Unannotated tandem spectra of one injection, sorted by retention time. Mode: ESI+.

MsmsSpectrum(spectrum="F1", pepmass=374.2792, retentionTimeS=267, data=[(355.266,1000),(357.281,681),(356.273,246),(374.285,205),(161.134,174),(135.120,161),(133.103,156),(358.287,154),(173.134,151),(185.137,145),(159.120,135),(319.241,128),(172.135,108),(147.119,107),(275.210,103),(171.116,99),(131.087,97),(181.127,96),(199.146,91),(195.143,89),(247.170,84),(175.148,81),(119.086,75),(145.107,75),(151.120,75),(109.100,73),(207.140,69),(81.072,64),(200.156,63),(337.248,63),(121.098,59),(156.092,56),(215.142,52),(338.257,52),(120.089,51),(95.046,49)])

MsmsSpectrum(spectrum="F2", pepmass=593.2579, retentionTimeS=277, data=[(343.169,1000),(573.284,683),(591.321,465),(151.077,356),(555.267,256),(493.192,240),(590.322,231),(537.256,209),(344.169,187),(511.207,136),(512.310,134),(190.955,125),(556.282,125),(431.253,123),(282.121,114),(457.307,109),(205.010,103),(468.243,103),(552.173,95),(575.263,95),(180.104,92),(233.094,92),(242.972,92),(280.085,92),(310.163,92),(319.111,92),(545.093,92),(138.094,89),(383.342,89),(529.219,89),(554.065,89),(165.107,86),(315.196,86),(574.271,86),(166.090,84),(270.135,84)])

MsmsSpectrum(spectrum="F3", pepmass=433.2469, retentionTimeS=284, data=[(136.063,1000),(137.066,60)])

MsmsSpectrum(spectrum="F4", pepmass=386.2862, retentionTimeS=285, data=[(113.094,1000),(109.101,956),(165.164,934),(375.735,913),(166.052,782),(166.175,782),(223.141,761),(321.244,761),(84.003,717),(367.132,717),(135.117,695),(327.233,695),(352.142,695),(352.267,695),(377.771,695),(147.113,652),(179.089,652),(81.065,608),(206.039,608),(339.165,608),(343.170,608),(189.171,587),(285.257,587),(346.120,587),(181.160,565),(309.144,543),(363.727,543),(131.083,522),(367.343,522),(121.102,500),(139.114,500),(210.953,500),(353.192,478),(199.148,456),(230.936,456),(261.124,456)])

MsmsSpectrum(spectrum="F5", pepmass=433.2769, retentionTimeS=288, data=[(415.273,1000),(137.047,843),(136.064,216),(416.276,130),(417.339,119),(399.330,96),(121.103,94),(363.239,54),(381.319,51),(407.071,46),(139.116,45),(397.322,45),(138.053,43),(279.247,41),(418.346,41)])

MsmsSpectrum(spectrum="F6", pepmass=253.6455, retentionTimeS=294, data=[(224.128,1000),(233.132,589),(215.122,260),(210.130,151),(206.119,142),(219.135,80),(196.114,70),(224.238,64),(203.105,59),(197.117,55),(251.180,55),(211.148,51),(186.085,50),(245.145,46),(116.006,42),(159.077,40),(191.104,40),(247.119,40)])

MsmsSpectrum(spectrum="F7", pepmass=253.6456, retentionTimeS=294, data=[(224.129,1000),(215.120,285),(233.131,198),(160.087,95),(167.093,93),(173.131,82),(235.882,70),(162.091,66),(224.087,64),(95.054,62),(247.144,62),(97.067,60),(206.112,60),(225.129,58),(161.077,56),(175.130,56),(131.061,52),(205.119,52),(246.158,52),(149.135,50),(189.143,50),(191.180,50),(196.114,50),(224.233,50),(89.967,47),(178.104,47),(203.060,47),(242.132,45),(252.097,45),(161.135,43),(184.110,43),(172.113,41),(179.110,41)])

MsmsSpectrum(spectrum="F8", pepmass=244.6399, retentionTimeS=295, data=[(224.130,1000),(233.132,586),(179.994,158),(187.110,143),(122.026,140),(195.107,125),(144.101,122),(146.115,122),(224.247,119),(84.962,115),(228.143,115),(233.055,112),(217.120,100),(191.033,97),(234.145,97),(228.981,91),(233.776,88),(144.043,85),(159.120,85),(214.089,82),(242.130,79),(135.115,76),(101.995,73),(228.117,73),(92.970,70),(171.111,70),(176.937,70),(211.132,70),(142.064,67),(194.025,67),(206.119,67),(225.122,67),(85.071,64),(223.114,64),(226.120,64),(190.095,61)])

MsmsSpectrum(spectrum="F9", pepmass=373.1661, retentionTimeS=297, data=[(373.165,1000),(279.232,293),(355.265,208),(239.991,139),(250.999,132),(371.234,129),(328.995,117),(271.929,110),(121.104,104),(318.980,104),(355.118,104),(172.136,101),(223.888,101),(205.051,98),(280.238,98),(338.276,95),(356.266,95),(317.021,91),(191.108,88),(175.140,85),(347.990,85),(136.994,82),(173.135,82),(310.925,82),(119.083,79),(257.205,79),(357.274,79),(183.126,76),(311.270,76),(97.104,73),(130.986,73),(251.240,73),(260.051,73),(339.346,73),(221.093,69),(236.049,69)])

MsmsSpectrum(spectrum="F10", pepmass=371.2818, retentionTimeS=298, data=[(279.233,1000),(371.283,285),(280.242,196),(355.270,108),(339.032,96),(369.287,96),(252.241,90),(95.088,88),(281.236,88),(351.023,81),(132.010,77),(178.061,77),(297.237,75),(348.680,75),(360.735,69),(95.018,67),(165.109,67),(217.976,67),(251.240,67),(279.159,67),(101.061,65),(269.939,65),(137.138,62),(209.153,62),(353.251,62),(213.153,60),(262.234,60),(263.252,60),(303.199,60),(312.063,60),(320.032,60),(349.081,60),(348.999,58),(97.060,56),(247.929,56),(352.237,56)])

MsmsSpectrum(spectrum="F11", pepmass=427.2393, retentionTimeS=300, data=[(427.239,1000),(371.210,757),(353.201,334),(354.204,170),(335.190,116),(394.235,62),(167.038,47),(86.099,45),(231.097,45),(378.188,45),(283.090,42),(376.223,42),(225.053,41),(207.034,38),(151.153,37),(353.159,36),(117.075,34),(119.021,34),(123.081,34),(131.009,34),(177.164,34),(237.121,34),(241.106,34),(259.069,34),(269.183,34),(407.077,34),(411.219,34),(148.003,33),(356.116,33),(365.156,33),(147.118,32),(169.061,32),(287.114,32),(381.312,32),(382.905,32),(387.323,32)])

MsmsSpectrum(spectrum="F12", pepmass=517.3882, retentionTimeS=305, data=[(517.386,1000),(515.370,301),(379.272,137),(515.310,131),(161.136,108),(490.140,105),(246.955,101),(461.192,101),(465.482,98),(471.952,98),(140.072,91),(462.354,91),(498.532,91),(215.894,88),(145.032,82),(299.275,82),(398.945,78),(273.225,75),(479.036,75),(486.167,75),(95.087,72),(136.925,72),(147.042,72),(337.269,72),(387.186,72),(397.162,72),(497.357,72),(130.088,69),(161.061,69),(194.909,69),(254.005,69),(300.921,69),(428.742,69),(466.206,69),(126.023,65),(376.948,65)])

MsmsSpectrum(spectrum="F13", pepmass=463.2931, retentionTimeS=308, data=[(167.058,1000),(463.295,929),(282.277,170),(445.284,147),(444.333,107),(168.062,106),(283.283,98),(392.003,87),(264.266,70),(437.216,64),(319.103,59),(446.244,59),(446.298,59),(236.141,57),(189.132,56),(383.985,51),(414.116,51),(91.041,50),(121.109,48),(230.962,48),(401.949,48),(146.056,47),(246.122,47),(309.192,47),(87.007,46),(337.191,46),(396.069,46),(382.916,44),(429.148,44),(266.283,43),(294.314,43),(346.204,43),(111.052,41),(278.123,41)])

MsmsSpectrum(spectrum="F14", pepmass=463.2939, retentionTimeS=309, data=[(167.058,1000),(282.282,314),(264.277,223),(445.282,145),(132.085,128),(133.100,128),(143.080,128),(394.912,122),(373.675,115),(446.204,115),(308.254,112),(445.112,112),(415.017,105),(322.909,101),(396.317,101),(460.343,98),(160.920,95),(201.164,95),(241.173,95),(310.097,95),(439.924,95),(91.033,88),(403.033,88),(94.056,84),(99.079,84),(145.048,84),(150.978,84),(216.181,84),(357.231,84),(163.137,81),(297.974,81),(303.303,81),(330.250,81),(341.190,81),(390.257,81),(446.275,81)])

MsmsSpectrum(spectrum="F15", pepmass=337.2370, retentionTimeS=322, data=[(337.237,1000),(151.077,56),(297.744,46),(335.219,43),(303.691,42),(76.038,41),(260.260,39),(292.117,35),(131.005,33),(151.109,33),(263.232,33),(280.134,32),(306.136,29),(165.073,28),(325.020,28),(105.075,27),(238.004,26),(265.121,26),(312.119,26),(86.097,25),(109.106,25),(243.005,25),(149.128,24),(196.962,24),(308.129,24),(315.103,24),(279.985,23),(117.999,22),(256.153,22),(277.145,22),(315.023,21),(335.153,21),(189.006,20),(197.776,20),(203.181,20),(242.948,20)])

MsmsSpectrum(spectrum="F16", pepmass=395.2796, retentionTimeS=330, data=[(395.278,1000),(393.287,146),(85.032,98),(307.046,70),(139.077,67),(361.905,67),(147.120,60),(356.096,60),(253.147,58),(332.137,58),(385.232,58),(393.117,58),(105.069,54),(236.240,54),(173.062,52),(342.988,52),(84.083,51),(141.077,51),(154.944,51),(293.987,49),(388.690,49),(330.996,47),(337.106,47),(352.018,47),(129.070,45),(356.988,45),(369.348,43),(393.203,43),(157.050,42),(280.847,42),(372.242,42),(379.316,40),(190.032,38),(223.173,38),(331.225,38),(195.151,36)])

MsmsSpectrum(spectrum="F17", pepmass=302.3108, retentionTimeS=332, data=[(282.283,1000),(283.286,329),(252.267,180),(302.311,168),(284.296,164),(264.271,150),(300.292,95),(95.084,61),(254.282,59),(121.103,52),(79.054,50),(211.210,47),(282.999,46),(212.915,43)])

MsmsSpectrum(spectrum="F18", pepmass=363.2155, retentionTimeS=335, data=[(363.218,1000),(154.993,133),(342.042,110),(242.114,96),(298.702,93),(161.131,90),(188.891,90),(290.095,90),(306.911,90),(248.178,86),(287.083,83),(97.101,80),(120.057,80),(228.897,80),(341.670,80),(360.859,76),(266.077,73),(327.063,73),(328.119,73),(157.089,66),(273.005,66),(329.144,63),(336.944,63),(339.224,63),(344.193,63),(359.255,63),(294.162,60),(301.130,60),(356.651,53)])

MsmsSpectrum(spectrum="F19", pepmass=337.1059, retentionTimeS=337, data=[(337.108,1000),(261.106,134),(335.186,131),(211.022,98),(86.095,72),(326.661,72),(172.909,70),(236.089,70),(239.064,70),(279.188,70),(131.056,67),(260.065,67),(314.096,64),(163.005,62),(275.007,62),(327.652,62),(193.104,57),(203.151,57),(320.225,57),(331.212,54),(95.088,49),(270.986,46),(243.152,44),(255.944,44),(289.077,44),(314.864,44)])

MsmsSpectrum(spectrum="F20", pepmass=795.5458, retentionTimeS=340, data=[(795.545,1000),(311.192,58),(476.271,54),(508.908,53),(541.042,46),(666.242,46),(117.091,45),(623.789,45),(332.066,43),(456.177,42),(184.072,38),(293.058,38),(321.257,38),(232.927,37),(372.092,37),(490.997,35),(724.756,35),(113.033,34),(285.293,34),(282.250,32),(336.191,32),(346.872,32),(744.519,32),(337.194,31),(427.334,31),(436.240,31),(686.480,31),(739.792,31),(417.145,30),(683.041,30),(288.134,28),(450.320,28),(461.243,28),(599.138,28),(643.777,28),(227.136,27)])

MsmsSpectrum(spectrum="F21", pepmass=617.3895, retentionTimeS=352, data=[(617.385,1000),(277.091,247),(331.957,122),(455.989,114),(540.021,114),(351.965,108),(393.972,106),(245.939,105),(247.931,88),(529.377,82),(309.963,76),(212.913,75),(413.982,68),(416.944,68),(287.949,62),(433.989,62),(329.964,60),(165.934,56),(243.941,56),(524.351,56),(540.063,56),(297.118,55),(230.937,53),(349.973,53),(229.949,52),(334.956,49),(525.344,47),(579.267,46),(478.004,43),(146.963,42),(311.961,42),(493.903,42),(204.970,40),(265.949,40),(401.291,40),(475.935,40)])

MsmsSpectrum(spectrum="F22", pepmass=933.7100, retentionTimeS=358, data=[(355.219,1000),(635.458,934),(337.207,501),(636.462,363),(356.221,182),(637.464,97),(338.211,92),(319.197,88),(261.103,87),(343.224,81),(373.229,74),(243.093,48)])

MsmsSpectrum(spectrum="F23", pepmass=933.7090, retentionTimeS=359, data=[(635.459,1000),(355.218,984),(337.208,434),(636.463,417),(356.223,174),(637.470,106),(338.211,95),(319.197,84),(261.103,77),(343.226,67),(373.230,66),(243.092,53)])

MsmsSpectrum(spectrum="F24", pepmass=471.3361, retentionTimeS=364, data=[(471.335,1000),(85.029,815),(119.087,565),(299.259,478),(429.228,446),(406.878,424),(328.301,402),(429.689,402),(327.291,391),(468.373,391),(300.266,380),(149.101,369),(216.197,369),(411.265,369),(91.059,337),(159.116,337),(184.936,326),(422.745,326),(442.340,326),(127.111,315),(130.045,315),(355.376,315),(296.304,304),(423.104,304),(438.197,304),(95.082,293),(363.212,293),(440.184,293),(93.077,283),(111.082,283),(221.141,283),(469.415,283),(103.040,272),(468.894,272),(141.093,261),(213.168,261)])

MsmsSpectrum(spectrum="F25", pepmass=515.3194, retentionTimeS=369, data=[(515.327,1000),(459.250,618),(104.108,309),(142.030,250),(313.277,136),(341.306,111),(512.827,100),(353.201,94),(384.217,77),(185.998,71),(415.771,71),(198.973,69),(215.043,69),(371.215,69),(271.082,67),(281.158,65),(415.228,63),(471.022,63),(513.328,61),(382.342,58),(416.270,58),(492.802,54),(348.969,52),(368.157,52),(314.288,50),(495.325,50),(203.053,48),(331.215,48),(466.718,48),(254.887,46),(299.049,46),(329.214,46),(421.280,46),(480.325,46),(508.770,46),(192.095,44)])

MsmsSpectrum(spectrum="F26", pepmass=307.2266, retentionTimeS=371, data=[(307.226,1000),(249.185,62),(161.939,60),(200.862,60),(229.130,55),(165.173,50),(274.822,50),(305.153,50),(136.930,43),(142.947,43),(265.209,43),(131.008,40),(151.077,40),(161.132,40),(95.085,38),(223.100,38),(198.968,35),(137.137,33),(158.928,32),(203.142,32),(258.869,32),(184.070,28)])

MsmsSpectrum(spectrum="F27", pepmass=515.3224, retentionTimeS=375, data=[(515.324,1000),(513.293,111),(451.094,88),(395.662,83),(459.245,83),(104.105,76),(341.302,76),(313.281,74),(476.921,74),(376.038,72),(371.210,69),(172.130,65),(105.103,62),(488.193,60),(491.538,60),(146.986,58),(284.707,58),(388.127,58),(483.049,58),(242.246,55),(473.981,55),(476.424,55),(241.099,53),(268.856,53),(331.214,53),(347.161,53),(426.184,53),(371.651,51),(393.776,51),(454.171,51),(119.087,48),(146.031,48),(196.096,46),(381.281,46),(470.981,46),(144.106,44)])

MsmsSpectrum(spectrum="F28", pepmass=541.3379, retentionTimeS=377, data=[(541.336,1000),(485.262,103),(142.027,88),(501.035,83),(485.299,79),(250.302,74),(104.109,72),(497.352,62),(433.269,60),(538.312,59),(458.012,57),(520.366,57),(354.322,55),(410.900,55),(424.319,52),(202.120,50),(279.176,50),(219.029,48),(136.934,46),(163.116,46),(381.006,46),(175.005,45),(260.051,45),(265.251,45),(453.336,41),(468.212,41),(534.278,41),(259.066,40),(357.226,40),(501.165,40),(534.501,40),(165.165,38),(441.332,38),(500.220,38),(505.239,38),(135.116,36)])

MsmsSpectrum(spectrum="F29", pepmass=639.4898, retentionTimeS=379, data=[(357.233,1000),(339.224,950),(639.493,800),(375.245,394),(340.227,237),(358.238,205),(321.213,198),(376.248,58),(341.221,40)])

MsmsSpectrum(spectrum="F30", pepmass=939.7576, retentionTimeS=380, data=[(639.491,1000),(357.234,453),(339.224,421),(640.494,399),(375.245,185),(345.241,158),(358.238,93),(321.213,89),(641.497,87),(340.227,86),(376.249,42)])

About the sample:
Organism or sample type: Homo sapiens
MS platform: impact
Preparation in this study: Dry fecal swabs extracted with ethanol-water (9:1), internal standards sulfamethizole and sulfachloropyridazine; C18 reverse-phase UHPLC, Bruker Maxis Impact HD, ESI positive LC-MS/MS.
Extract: ethanol-water (9:1)
Method: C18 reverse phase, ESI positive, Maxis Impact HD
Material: feces
Time: day 2
Clinical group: healthy
Title: Malawi Legume Study
MassIVE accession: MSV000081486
